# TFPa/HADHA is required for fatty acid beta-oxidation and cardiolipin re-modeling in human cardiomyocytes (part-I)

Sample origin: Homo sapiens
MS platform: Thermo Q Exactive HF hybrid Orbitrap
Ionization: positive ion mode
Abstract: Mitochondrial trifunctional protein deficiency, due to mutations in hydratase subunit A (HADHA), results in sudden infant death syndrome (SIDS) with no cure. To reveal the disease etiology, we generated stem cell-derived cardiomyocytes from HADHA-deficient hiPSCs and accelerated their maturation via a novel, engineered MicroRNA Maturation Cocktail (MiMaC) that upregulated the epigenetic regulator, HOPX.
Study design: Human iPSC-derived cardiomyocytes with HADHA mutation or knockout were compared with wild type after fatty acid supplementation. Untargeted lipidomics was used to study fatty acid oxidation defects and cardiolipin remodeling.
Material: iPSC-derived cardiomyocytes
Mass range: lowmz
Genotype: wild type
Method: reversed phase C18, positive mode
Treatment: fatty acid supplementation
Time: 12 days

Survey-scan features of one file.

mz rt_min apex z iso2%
744.554 4.63 3.0e6 1 -
725.557 4.66 1.7e7 - -
149.023 4.66 1.3e7 - -
750.564 4.66 4.0e6 - -
130.159 4.69 2.0e7 - -
807.572 4.69 5.6e6 - -
729.525 4.70 4.8e6 - -
324.217 4.72 2.9e6 - -
728.520 4.72 1.1e7 - -
806.569 4.72 1.0e7 - -
764.558 4.72 3.6e6 - -
740.522 4.72 3.1e6 1 13
706.538 4.73 3.6e8 1 10
729.590 4.73 8.1e7 1 11
808.584 4.73 1.9e7 1 15
790.574 4.73 9.2e6 1 -
854.575 4.73 5.4e6 - -
176.631 4.73 3.7e6 - -
751.572 4.73 2.6e6 1 -
577.519 4.74 8.9e6 1 11
149.023 4.74 2.0e7 - -
661.528 4.74 2.7e6 1 10
301.141 4.74 2.6e6 - -
369.351 4.75 3.0e7 1 4
776.580 4.75 2.0e7 1 13
186.058 4.75 8.3e6 1 6
836.543 4.75 6.6e6 - -
837.548 4.75 6.3e6 1 11
859.530 4.75 3.8e6 1 14
855.578 4.75 2.5e6 1 -
792.589 4.77 7.4e6 1 16
832.585 4.77 6.7e6 1 16
909.546 4.77 4.9e6 1 14
858.600 4.79 8.7e6 1 17
732.554 4.79 3.6e8 1 11
904.590 4.79 9.8e7 1 17
627.534 4.79 9.0e7 1 10
887.564 4.79 3.4e7 1 17
766.573 4.79 5.6e6 1 13
183.135 4.79 3.7e6 - -
